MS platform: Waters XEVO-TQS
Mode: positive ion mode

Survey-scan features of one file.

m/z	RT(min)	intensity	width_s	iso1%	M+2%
833.231	6.01	1.1e7	7	-	-
833.167	6.01	1.1e7	26	-	-
621.694	6.01	9.9e6	18	-	-
388.523	6.05	1.1e7	20	-	-
401.708	6.05	1.1e7	43	-	-
533.623	6.05	9.7e6	12	-	-
833.551	6.07	1.1e7	31	-	-
687.043	6.10	1.1e7	12	-	-
751.880	6.10	1.0e7	16	-	-
832.911	6.12	1.2e7	41	-	-
833.743	6.12	1.2e7	5	-	-
117.717	6.14	1.2e7	38	-	-
610.173	6.14	9.7e6	8	-	-
709.701	6.16	1.1e7	17	-	-
833.679	6.16	1.0e7	14	-	-
798.220	6.17	1.2e7	219	-	-
833.039	6.17	1.1e7	16	-	-
798.156	6.17	1.1e7	33	-	-
761.417	6.17	1.0e7	25	-	-
401.708	6.19	1.0e7	12	-	-
665.793	6.21	1.0e7	10	-	-
269.922	6.23	1.1e7	23	-	-
799.756	6.23	1.1e7	7	-	-
831.375	6.24	1.2e7	163	-	-
686.787	6.24	1.2e7	153	-	-
622.270	6.24	1.1e7	12	-	-
799.308	6.26	1.1e7	37	-	-
489.779	6.26	1.1e7	13	-	-
833.487	6.26	1.1e7	33	-	-
799.436	6.26	1.0e7	12	-	-
799.180	6.28	1.1e7	18	-	-
533.623	6.28	9.9e6	7	-	-
761.865	6.30	1.0e7	7	-	-
269.986	6.30	9.8e6	11	-	-
710.149	6.33	9.9e6	11	-	-
686.531	6.35	1.2e7	192	-	-
609.405	6.35	1.2e7	33	-	-
687.043	6.35	1.1e7	12	-	-
269.794	6.35	1.0e7	12	-	-
610.173	6.35	1.0e7	10	-	-
666.049	6.39	1.0e7	5	-	-
686.723	6.40	1.2e7	223	-	-
622.270	6.40	1.1e7	5	-	-
117.717	6.44	1.2e7	17	-	-
577.658	6.44	1.0e7	10	-	-
269.858	6.46	1.2e7	16	-	-
832.847	6.49	1.2e7	24	-	-
709.765	6.49	1.1e7	25	-	-
490.163	6.49	1.1e7	39	-	-
621.694	6.49	9.5e6	11	-	-
666.113	6.51	1.2e7	34	-	-
490.227	6.51	1.1e7	8	-	-
459.697	6.56	1.2e7	35	-	-
831.311	6.56	1.0e7	15	-	-
761.353	6.58	1.2e7	60	-	-
268.385	6.58	1.0e7	31	-	-
710.085	6.60	1.1e7	50	-	-
757.129	6.61	1.2e7	116	-	-
388.523	6.61	1.0e7	8	-	-
331.431	6.63	1.2e7	11	-	-
832.975	6.63	1.0e7	12	-	-
269.794	6.63	9.7e6	6	-	-
117.653	6.65	1.1e7	11	-	-
622.270	6.65	1.0e7	24	-	-
326.502	6.67	1.2e7	12	-	-
401.708	6.70	1.1e7	11	-	-
180.506	6.72	1.1e7	12	-	-
621.630	6.74	1.0e7	8	-	-
325.734	6.74	9.8e6	19	-	-
832.911	6.76	1.0e7	10	-	-
833.359	6.79	1.1e7	7	-	-
161.881	6.79	1.0e7	15	-	-
799.244	6.79	9.6e6	7	-	-
326.502	6.81	1.1e7	65	-	-
459.697	6.81	1.1e7	15	-	-
305.636	6.84	1.2e7	20	-	-
305.701	6.84	1.0e7	7	-	-
533.559	6.86	1.1e7	8	-	-
686.403	6.90	1.2e7	41	-	-
710.277	6.90	1.1e7	7	-	-
754.120	6.90	9.7e6	6	-	-
710.213	6.91	1.1e7	18	-	-
487.667	6.91	9.7e6	12	-	-
610.109	6.91	9.0e6	5	-	-
752.072	7.00	1.2e7	19	-	-
686.851	7.00	1.0e7	24	-	-
445.744	7.02	9.1e6	6	-	-
269.922	7.06	1.1e7	12	-	-
831.887	7.09	1.1e7	10	-	-
269.794	7.09	9.7e6	12	-	-
798.412	7.13	1.1e7	20	-	-
621.566	7.13	9.4e6	12	-	-
534.391	7.14	1.0e7	16	-	-
754.056	7.14	1.0e7	11	-	-
401.708	7.16	1.1e7	21	-	-
445.936	7.18	1.2e7	5	-	-
269.986	7.18	1.2e7	22	-	-
798.092	7.18	9.8e6	20	-	-
445.808	7.20	1.1e7	15	-	-
798.796	7.20	1.1e7	14	-	-
445.872	7.20	9.6e6	14	-	-
622.398	7.23	1.1e7	16	-	-
798.156	7.23	8.8e6	6	-	-
180.570	7.28	1.2e7	43	-	-
161.753	7.30	1.2e7	126	-	-
139.479	7.32	1.1e7	35	-	-
161.689	7.34	1.1e7	15	-	-
761.289	7.34	9.8e6	8	-	-
750.216	7.36	1.2e7	68	-	-
752.008	7.36	1.2e7	93	-	-
609.469	7.36	1.0e7	10	-	-
445.936	7.36	9.9e6	8	-	-
388.459	7.41	1.0e7	16	-	-
250.848	7.41	9.3e6	18	-	-
752.136	7.43	1.1e7	22	-	-
305.636	7.43	1.1e7	16	-	-
761.225	7.44	9.4e6	6	-	-
401.708	7.46	1.2e7	40	-	-
446.256	7.48	1.0e7	14	-	-
577.530	7.48	9.8e6	17	-	-
752.200	7.48	9.1e6	8	-	-
752.072	7.50	1.1e7	53	-	-
515.701	7.50	1.0e7	14	-	-
610.045	7.51	8.7e6	11	-	-
401.772	7.55	1.2e7	120	-	-
149.656	7.55	1.2e7	10	-	-
149.720	7.55	1.2e7	10	-	-
250.656	7.55	1.0e7	98	-	-
798.028	7.55	9.4e6	10	-	-
161.625	7.57	8.6e6	8	-	-
622.398	7.58	1.0e7	10	-	-
534.391	7.58	8.4e6	6	-	-
331.431	7.60	1.0e7	16	-	-
161.881	7.62	1.2e7	123	-	-
180.762	7.62	1.0e7	57	-	-
267.617	7.62	9.6e6	13	-	-
609.533	7.62	9.5e6	11	-	-
161.945	7.64	1.2e7	48	-	-
250.720	7.64	1.0e7	20	-	-
609.981	7.64	8.8e6	8	-	-
181.082	7.66	1.2e7	37	-	-
797.900	7.66	8.7e6	5	-	-
140.183	7.69	9.9e6	7	-	-
609.597	7.69	9.5e6	17	-	-
754.312	7.71	9.4e6	20	-	-
388.459	7.71	9.3e6	13	-	-
487.603	7.73	9.5e6	5	-	-
250.784	7.73	9.0e6	5	-	-
250.592	7.73	9.0e6	15	-	-
180.698	7.74	9.9e6	32	-	-
161.689	7.76	1.0e7	88	-	-
753.608	7.76	9.0e6	10	-	-
180.826	7.81	1.1e7	44	-	-
686.211	7.81	9.5e6	21	-	-
798.092	7.81	9.1e6	16	-	-
252.832	7.83	9.9e6	24	-	-
609.853	7.83	9.9e6	32	-	-
401.644	7.85	9.8e6	5	-	-
754.376	7.85	9.0e6	15	-	-
609.661	7.85	8.6e6	11	-	-
446.256	7.88	1.1e7	79	-	-
609.917	7.88	9.9e6	12	-	-
578.490	7.88	9.6e6	23	-	-
387.691	7.88	9.3e6	5	-	-
268.257	7.90	1.1e7	22	-	-
162.073	7.92	1.2e7	132	-	-
149.592	7.92	1.0e7	13	-	-
178.458	7.92	1.0e7	12	-	-
181.146	7.92	9.5e6	18	-	-
798.156	7.94	8.9e6	19	-	-
445.616	7.97	1.0e7	69	-	-
798.028	7.97	9.4e6	5	-	-
533.495	7.97	9.2e6	11	-	-
162.009	7.99	1.2e7	130	-	-
161.817	7.99	1.2e7	113	-	-
267.617	7.99	1.1e7	7	-	-
252.704	7.99	9.4e6	36	-	-
709.509	7.99	8.3e6	7	-	-
144.856	8.01	1.1e7	18	-	-
250.720	8.01	1.0e7	17	-	-
250.912	8.01	1.0e7	22	-	-
325.926	8.01	9.7e6	17	-	-
609.661	8.01	8.2e6	6	-	-
250.976	8.03	1.2e7	14	-	-
445.808	8.03	1.2e7	95	-	-
250.848	8.03	1.1e7	69	-	-
144.792	8.03	9.3e6	23	-	-
489.523	8.03	9.2e6	7	-	-
686.147	8.04	1.0e7	18	-	-
609.725	8.06	8.7e6	14	-	-
161.945	8.08	1.2e7	80	-	-
750.216	8.08	1.0e7	39	-	-
144.728	8.08	9.2e6	21	-	-
325.990	8.10	1.1e7	42	-	-
665.537	8.10	1.1e7	62	-	-
797.964	8.10	8.6e6	7	-	-
326.502	8.11	1.0e7	10	-	-
387.691	8.11	9.0e6	7	-	-
753.672	8.13	1.2e7	94	-	-
754.440	8.13	8.6e6	24	-	-
